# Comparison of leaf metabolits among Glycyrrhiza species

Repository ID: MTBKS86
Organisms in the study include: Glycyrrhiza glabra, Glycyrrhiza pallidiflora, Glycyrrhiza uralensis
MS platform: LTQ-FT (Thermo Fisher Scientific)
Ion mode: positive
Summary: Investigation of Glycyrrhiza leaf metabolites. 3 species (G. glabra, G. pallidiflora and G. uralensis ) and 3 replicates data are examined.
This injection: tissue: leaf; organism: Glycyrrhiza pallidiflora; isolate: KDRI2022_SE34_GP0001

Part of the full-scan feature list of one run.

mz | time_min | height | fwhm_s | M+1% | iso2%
411.205 | 47.06 | 2.0e4 | 12 | 19 | -
308.001 | 47.10 | 4.7e4 | 13 | - | -
845.456 | 47.13 | 3.8e4 | 21 | 55 | 17
373.180 | 47.13 | 2.6e4 | 7 | - | -
391.191 | 47.16 | 9.2e4 | 11 | 25 | -
845.487 | 47.16 | 3.1e4 | 21 | 71 | 24
763.312 | 47.21 | 2.0e4 | 12 | 55 | -
840.548 | 47.24 | 7.1e4 | 21 | 59 | -
407.222 | 47.24 | 3.3e4 | 9 | 23 | -
847.510 | 47.24 | 2.7e4 | 21 | - | -
376.038 | 47.27 | 8.5e4 | 22 | - | -
235.181 | 47.27 | 5.8e4 | 22 | 12 | -
380.032 | 47.27 | 2.4e4 | 15 | - | -
309.999 | 47.33 | 3.3e4 | 9 | - | -
859.434 | 47.46 | 2.5e4 | 29 | 49 | -
859.483 | 47.48 | 9.1e4 | 17 | 52 | 4
393.206 | 47.48 | 4.1e4 | 13 | 30 | -
411.217 | 47.48 | 3.0e4 | 10 | 33 | -
859.466 | 47.48 | 2.1e4 | 27 | 59 | 18
455.181 | 47.48 | 2.0e4 | 11 | 46 | -
1019.491 | 47.51 | 3.5e4 | 11 | 60 | 21
376.038 | 47.53 | 8.5e4 | 22 | - | -
353.139 | 47.53 | 4.7e4 | 11 | 21 | -
1031.481 | 47.53 | 3.1e4 | 9 | 57 | -
409.190 | 47.53 | 2.9e4 | 11 | 36 | -
380.032 | 47.53 | 2.6e4 | 14 | - | -
409.207 | 47.53 | 2.0e4 | 11 | 13 | 50
793.323 | 47.59 | 2.0e4 | 11 | 57 | -
843.471 | 47.64 | 2.3e4 | 15 | - | -
1033.507 | 47.66 | 7.5e4 | 12 | 56 | 21
871.441 | 47.66 | 3.0e4 | 9 | 51 | -
407.211 | 47.66 | 2.7e4 | 12 | 35 | -
849.411 | 47.66 | 2.4e4 | 9 | 46 | -
849.441 | 47.66 | 2.2e4 | 8 | 43 | -
849.459 | 47.69 | 8.8e4 | 9 | 53 | 15
1067.479 | 47.69 | 5.9e4 | 12 | 62 | 27
308.001 | 47.69 | 5.1e4 | 30 | - | -
389.211 | 47.69 | 4.9e4 | 11 | 33 | -
425.233 | 47.69 | 2.5e4 | 11 | 31 | -
747.430 | 47.71 | 5.2e4 | 22 | 36 | 10
854.528 | 47.71 | 4.8e4 | 11 | 43 | -
742.475 | 47.71 | 3.7e4 | 11 | 37 | -
235.181 | 47.74 | 6.0e4 | 15 | - | -
375.195 | 47.77 | 2.0e4 | 6 | - | -
1263.517 | 47.79 | 4.8e4 | 26 | 90 | 36
835.443 | 47.79 | 3.4e4 | 11 | 49 | -
843.440 | 47.79 | 3.2e4 | 29 | 42 | 9
380.032 | 47.79 | 2.6e4 | 15 | - | -
643.226 | 47.79 | 2.5e4 | 41 | 48 | -
1229.545 | 47.79 | 2.4e4 | 34 | 85 | -
1031.482 | 47.82 | 7.4e4 | 12 | 68 | -
1019.492 | 47.82 | 5.5e4 | 14 | - | -
411.217 | 47.82 | 4.8e4 | 11 | 19 | -
375.196 | 47.82 | 3.6e4 | 9 | - | -
310.629 | 47.82 | 2.5e4 | 17 | 54 | -
1053.463 | 47.82 | 2.3e4 | 12 | 74 | 28
393.196 | 47.82 | 2.3e4 | 12 | 21 | -
622.265 | 47.84 | 4.7e4 | 20 | 13 | -
310.636 | 47.84 | 2.2e4 | 23 | 57 | -
393.206 | 47.87 | 9.5e4 | 8 | 27 | 7
843.471 | 47.87 | 3.4e4 | 11 | - | -
643.243 | 47.87 | 1.9e4 | 41 | 51 | -
1020.495 | 47.89 | 3.0e4 | 14 | - | -
838.533 | 47.92 | 2.6e4 | 11 | 45 | -
376.038 | 47.94 | 7.8e4 | 17 | - | -
380.032 | 47.94 | 2.3e4 | 11 | - | -
991.562 | 47.94 | 1.9e4 | 13 | - | -
857.468 | 48.05 | 1.9e4 | 11 | 41 | -
842.548 | 48.11 | 4.4e4 | 40 | 44 | -
309.999 | 48.11 | 2.8e4 | 10 | - | -
842.517 | 48.13 | 4.0e4 | 29 | 49 | 11
858.560 | 48.13 | 2.5e4 | 18 | 59 | -
407.222 | 48.17 | 2.0e4 | 12 | - | -
627.463 | 48.21 | 2.3e4 | 33 | - | -
430.736 | 48.21 | 1.8e4 | 9 | 47 | -
861.449 | 48.24 | 6.1e4 | 14 | 52 | -
856.494 | 48.24 | 5.4e4 | 12 | 47 | 8
861.481 | 48.24 | 5.3e4 | 14 | 53 | 18
856.526 | 48.24 | 4.2e4 | 14 | 37 | 13
877.473 | 48.24 | 1.8e4 | 12 | 47 | -
1125.686 | 48.28 | 6.1e4 | 229 | - | -
905.489 | 48.34 | 6.6e4 | 22 | 57 | 17
847.472 | 48.34 | 5.3e4 | 31 | 54 | 15
900.533 | 48.34 | 4.7e4 | 20 | 49 | 13
863.515 | 48.37 | 3.0e4 | 38 | 42 | -
905.468 | 48.37 | 1.8e4 | 20 | 57 | -
376.038 | 48.41 | 8.1e4 | 21 | - | -
763.312 | 48.41 | 6.9e4 | 13 | 60 | 16
235.181 | 48.45 | 4.8e4 | 9 | - | -
841.473 | 48.48 | 4.3e4 | 14 | 55 | -
787.500 | 48.52 | 3.8e4 | 10 | 44 | 15
380.032 | 48.52 | 3.0e4 | 32 | - | -
840.501 | 48.56 | 6.0e4 | 13 | 55 | 12
769.489 | 48.56 | 1.9e4 | 11 | 45 | -
859.483 | 48.58 | 7.3e4 | 10 | 57 | 58
845.526 | 48.58 | 6.4e4 | 11 | 58 | -
840.531 | 48.58 | 4.8e4 | 13 | 59 | -
1207.652 | 48.58 | 2.6e4 | 10 | 85 | 42
1127.668 | 48.58 | 2.5e4 | 6 | 66 | -
845.421 | 48.58 | 2.1e4 | 7 | 36 | -
859.434 | 48.58 | 2.0e4 | 10 | 51 | 42
854.528 | 48.58 | 1.9e4 | 11 | - | -
759.430 | 48.58 | 1.9e4 | 11 | 44 | -
407.222 | 48.61 | 7.5e4 | 8 | 23 | -
235.181 | 48.61 | 6.1e4 | 6 | - | -
779.456 | 48.61 | 5.4e4 | 22 | 36 | -
1101.697 | 48.61 | 4.2e4 | 8 | - | -
429.203 | 48.61 | 3.5e4 | 6 | 39 | -
1015.496 | 48.61 | 3.4e4 | 8 | 60 | -
422.739 | 48.61 | 3.0e4 | 10 | 67 | -
389.211 | 48.61 | 2.9e4 | 9 | - | -
784.250 | 48.61 | 2.9e4 | 6 | 41 | -
782.253 | 48.61 | 2.6e4 | 8 | 62 | -
309.991 | 48.61 | 2.5e4 | 48 | - | -
1162.705 | 48.61 | 2.2e4 | 6 | - | -
422.747 | 48.61 | 1.9e4 | 10 | 68 | -
380.032 | 48.63 | 6.9e4 | 16 | 20 | 20
376.029 | 48.63 | 5.9e4 | 22 | 14 | 64
376.035 | 48.63 | 4.1e4 | 17 | 23 | -
1003.604 | 48.63 | 1.8e4 | 39 | - | -
235.181 | 48.66 | 7.8e4 | 67 | - | -
285.110 | 48.68 | 2.2e4 | 16 | - | -
341.172 | 48.70 | 6.0e4 | 16 | 29 | 22
285.107 | 48.70 | 3.5e4 | 16 | 22 | -
681.312 | 48.70 | 2.0e4 | 13 | 43 | -
341.167 | 48.73 | 9.9e4 | 16 | 30 | -
681.343 | 48.73 | 9.4e4 | 11 | 42 | -
267.097 | 48.73 | 4.7e4 | 17 | 21 | -
323.157 | 48.73 | 3.2e4 | 16 | - | -
267.100 | 48.73 | 2.8e4 | 19 | - | -
309.999 | 48.75 | 8.4e4 | 7 | - | -
267.104 | 48.75 | 2.0e4 | 17 | - | -
323.165 | 48.77 | 9.5e4 | 6 | 4 | -
385.139 | 48.77 | 5.3e4 | 13 | 16 | -
1008.560 | 48.77 | 3.9e4 | 41 | 37 | -
610.275 | 48.77 | 2.2e4 | 22 | - | -
461.230 | 48.77 | 1.9e4 | 10 | - | -
653.460 | 48.79 | 7.3e4 | 17 | 37 | -
747.289 | 48.79 | 6.7e4 | 13 | 41 | -
810.901 | 48.79 | 3.8e4 | 19 | - | -
777.328 | 48.79 | 3.6e4 | 10 | 65 | 20
1002.601 | 48.79 | 3.4e4 | 36 | - | -
799.310 | 48.79 | 3.4e4 | 8 | 49 | -
810.875 | 48.79 | 3.3e4 | 19 | 14 | -
811.921 | 48.79 | 2.5e4 | 19 | - | -
307.998 | 48.82 | 2.7e4 | 22 | - | -
307.994 | 48.84 | 3.5e4 | 50 | - | -
311.995 | 48.84 | 3.2e4 | 6 | - | -
414.742 | 48.84 | 3.0e4 | 6 | 38 | -
647.395 | 48.84 | 2.9e4 | 11 | 39 | -
378.032 | 48.84 | 2.3e4 | 46 | - | -
1191.658 | 48.87 | 2.1e4 | 6 | 73 | -
824.554 | 48.89 | 6.5e4 | 12 | 47 | 13
414.754 | 48.89 | 2.6e4 | 14 | 30 | -
824.508 | 48.89 | 2.1e4 | 11 | 49 | -
414.751 | 48.89 | 2.1e4 | 15 | 39 | -
771.505 | 48.92 | 5.6e4 | 8 | 38 | 13
414.742 | 48.92 | 3.0e4 | 14 | 37 | -
609.452 | 48.92 | 2.8e4 | 11 | 40 | -
824.537 | 48.95 | 2.4e4 | 12 | 32 | -
321.148 | 48.97 | 2.3e4 | 6 | - | -
1007.557 | 49.02 | 7.7e4 | 39 | - | -
377.042 | 49.02 | 4.3e4 | 15 | - | -
609.272 | 49.02 | 4.2e4 | 48 | - | -
340.162 | 49.02 | 3.1e4 | 6 | - | -
610.260 | 49.02 | 2.8e4 | 26 | 13 | -
625.276 | 49.02 | 2.1e4 | 21 | - | -
439.186 | 49.05 | 9.2e4 | 8 | 19 | -
747.416 | 49.05 | 2.3e4 | 18 | 22 | -
789.438 | 49.08 | 8.5e4 | 13 | 49 | 12
742.475 | 49.08 | 5.2e4 | 24 | 38 | -
339.151 | 49.08 | 3.8e4 | 16 | 29 | -
747.393 | 49.08 | 2.8e4 | 21 | 30 | -
513.262 | 49.08 | 2.4e4 | 18 | - | -
789.396 | 49.08 | 1.8e4 | 11 | 51 | -
321.149 | 49.10 | 8.9e4 | 14 | - | -
707.507 | 49.10 | 5.3e4 | 19 | 49 | -
377.201 | 49.10 | 2.9e4 | 14 | 32 | -
265.086 | 49.10 | 2.8e4 | 13 | - | -
339.156 | 49.10 | 2.6e4 | 14 | 23 | -
321.141 | 49.10 | 2.1e4 | 14 | 24 | -
789.423 | 49.10 | 1.8e4 | 11 | 53 | -
395.216 | 49.13 | 3.8e4 | 16 | 32 | -
843.440 | 49.15 | 7.7e4 | 13 | 37 | 9
838.533 | 49.15 | 4.8e4 | 16 | 46 | -
843.471 | 49.18 | 6.1e4 | 14 | 41 | -
1003.497 | 49.18 | 2.7e4 | 16 | 57 | 21
685.447 | 49.18 | 2.7e4 | 10 | 49 | -
667.436 | 49.18 | 2.4e4 | 12 | - | -
421.731 | 49.18 | 2.4e4 | 13 | - | -
855.384 | 49.21 | 8.3e4 | 19 | 47 | 12
439.186 | 49.21 | 8.2e4 | 12 | 22 | -
609.256 | 49.21 | 6.6e4 | 48 | - | -
380.032 | 49.21 | 6.1e4 | 31 | 18 | -
1101.697 | 49.21 | 4.5e4 | 14 | 77 | 25
311.995 | 49.21 | 3.4e4 | 24 | 19 | -
609.294 | 49.21 | 3.0e4 | 21 | - | -
379.039 | 49.21 | 2.9e4 | 11 | - | -
991.496 | 49.21 | 2.6e4 | 24 | 44 | 20
691.404 | 49.27 | 2.2e4 | 11 | 33 | -
409.201 | 49.30 | 4.6e4 | 14 | 35 | -
986.606 | 49.32 | 7.6e4 | 33 | 58 | 19
235.181 | 49.32 | 5.5e4 | 35 | 16 | -
309.999 | 49.32 | 4.5e4 | 11 | - | -
235.181 | 49.55 | 4.6e4 | 7 | - | -
827.448 | 49.55 | 3.0e4 | 15 | 54 | 16
827.477 | 49.55 | 3.0e4 | 15 | 61 | -
822.538 | 49.58 | 4.4e4 | 15 | 45 | 12
841.472 | 49.58 | 3.2e4 | 13 | 45 | -
759.430 | 49.64 | 3.5e4 | 22 | 59 | 18
754.475 | 49.64 | 2.0e4 | 22 | 56 | -
493.329 | 49.74 | 2.5e4 | 13 | 22 | -
511.209 | 49.77 | 4.2e4 | 13 | 41 | -
235.177 | 49.77 | 2.9e4 | 37 | - | -
380.032 | 49.77 | 2.4e4 | 22 | - | -
367.227 | 49.77 | 2.1e4 | 11 | 22 | -
527.183 | 49.77 | 1.9e4 | 11 | - | -
235.181 | 49.83 | 5.7e4 | 46 | - | -
1123.647 | 49.83 | 2.7e4 | 120 | 73 | 31
1123.596 | 49.86 | 3.4e4 | 51 | 70 | -
643.253 | 49.92 | 2.4e4 | 12 | 45 | -
621.271 | 49.96 | 2.8e4 | 18 | 48 | -
540.613 | 50.08 | 6.7e4 | 12 | 65 | -
304.633 | 50.08 | 2.2e4 | 16 | - | -
405.196 | 50.08 | 2.0e4 | 16 | - | -
307.994 | 50.12 | 7.2e4 | 12 | 9 | 76
307.998 | 50.12 | 4.8e4 | 10 | - | -
311.988 | 50.12 | 2.2e4 | 12 | - | -
405.209 | 50.16 | 2.6e4 | 14 | - | -
553.261 | 50.16 | 2.0e4 | 7 | 91 | -
309.999 | 50.20 | 1.0e5 | 9 | - | -
810.339 | 50.20 | 1.9e4 | 27 | 86 | -
304.641 | 50.27 | 6.0e4 | 35 | - | -
304.639 | 50.27 | 2.6e4 | 32 | - | -
405.206 | 50.27 | 2.6e4 | 70 | - | -
812.423 | 50.35 | 1.8e4 | 40 | - | -
818.917 | 50.39 | 2.3e4 | 31 | - | -
405.196 | 50.45 | 2.7e4 | 31 | - | -
397.212 | 50.49 | 2.8e4 | 30 | - | -
405.458 | 50.49 | 2.3e4 | 63 | - | -
405.212 | 50.49 | 2.0e4 | 9 | - | -
405.447 | 50.60 | 2.2e4 | 85 | - | -
305.136 | 50.60 | 2.1e4 | 36 | - | -
308.001 | 50.94 | 1.8e4 | 10 | - | -
553.262 | 51.04 | 2.6e4 | 12 | 104 | -
305.136 | 51.04 | 1.9e4 | 41 | - | -
397.212 | 51.08 | 2.6e4 | 8 | - | -
405.196 | 51.11 | 2.6e4 | 29 | - | -
405.462 | 51.21 | 1.8e4 | 9 | - | -
818.415 | 51.50 | 2.8e4 | 108 | - | -
405.458 | 51.53 | 2.1e4 | 43 | - | -
625.276 | 51.57 | 5.3e4 | 171 | - | -
304.641 | 51.57 | 4.4e4 | 8 | - | -
607.266 | 51.57 | 4.1e4 | 170 | - | -
397.212 | 51.57 | 3.6e4 | 39 | 20 | -
811.921 | 51.60 | 6.4e4 | 124 | 11 | -
821.408 | 51.60 | 5.7e4 | 170 | 79 | -
829.892 | 51.60 | 2.5e4 | 60 | - | -
405.208 | 51.60 | 2.3e4 | 21 | 30 | -
811.877 | 51.60 | 1.8e4 | 172 | - | -
811.904 | 51.64 | 2.6e4 | 68 | - | -
305.136 | 51.64 | 2.2e4 | 37 | - | -
609.294 | 51.82 | 8.7e4 | 44 | - | -
304.641 | 51.82 | 3.8e4 | 21 | 56 | -
1102.701 | 51.85 | 8.5e4 | 172 | - | -
610.275 | 51.85 | 5.7e4 | 175 | 15 | -
811.376 | 51.85 | 5.5e4 | 171 | - | -
304.634 | 51.85 | 3.6e4 | 165 | - | -
405.196 | 51.85 | 3.1e4 | 35 | 34 | -
308.001 | 51.85 | 2.6e4 | 75 | - | -
405.447 | 51.85 | 2.4e4 | 25 | - | -
832.399 | 51.85 | 2.0e4 | 68 | 80 | -
405.208 | 51.97 | 1.9e4 | 13 | - | -
405.447 | 52.01 | 2.0e4 | 14 | - | -
305.136 | 52.04 | 2.0e4 | 26 | - | -
397.212 | 52.39 | 3.9e4 | 34 | - | -
304.641 | 52.39 | 3.8e4 | 41 | 42 | -
405.207 | 52.39 | 2.2e4 | 42 | - | -
822.411 | 52.39 | 2.2e4 | 110 | - | -
405.196 | 52.42 | 2.6e4 | 15 | 36 | -
829.390 | 52.42 | 2.6e4 | 35 | - | -
405.447 | 52.42 | 2.3e4 | 21 | - | -
405.209 | 52.75 | 2.2e4 | 16 | 29 | -
631.263 | 52.75 | 1.9e4 | 34 | - | -
405.196 | 52.78 | 2.2e4 | 23 | - | -
405.447 | 52.78 | 2.0e4 | 25 | - | -
1103.704 | 52.81 | 3.6e4 | 165 | - | -
1101.616 | 52.81 | 2.6e4 | 156 | - | -
405.215 | 52.87 | 7.0e4 | 8 | - | -
405.466 | 52.87 | 6.2e4 | 8 | - | -
304.646 | 52.87 | 3.6e4 | 8 | - | -
304.638 | 52.87 | 3.3e4 | 8 | 34 | -
610.285 | 53.78 | 5.9e4 | 12 | 17 | -
810.400 | 53.78 | 3.0e4 | 12 | 102 | -
810.373 | 53.78 | 2.9e4 | 12 | 88 | -
810.416 | 54.81 | 4.9e4 | 13 | 85 | -
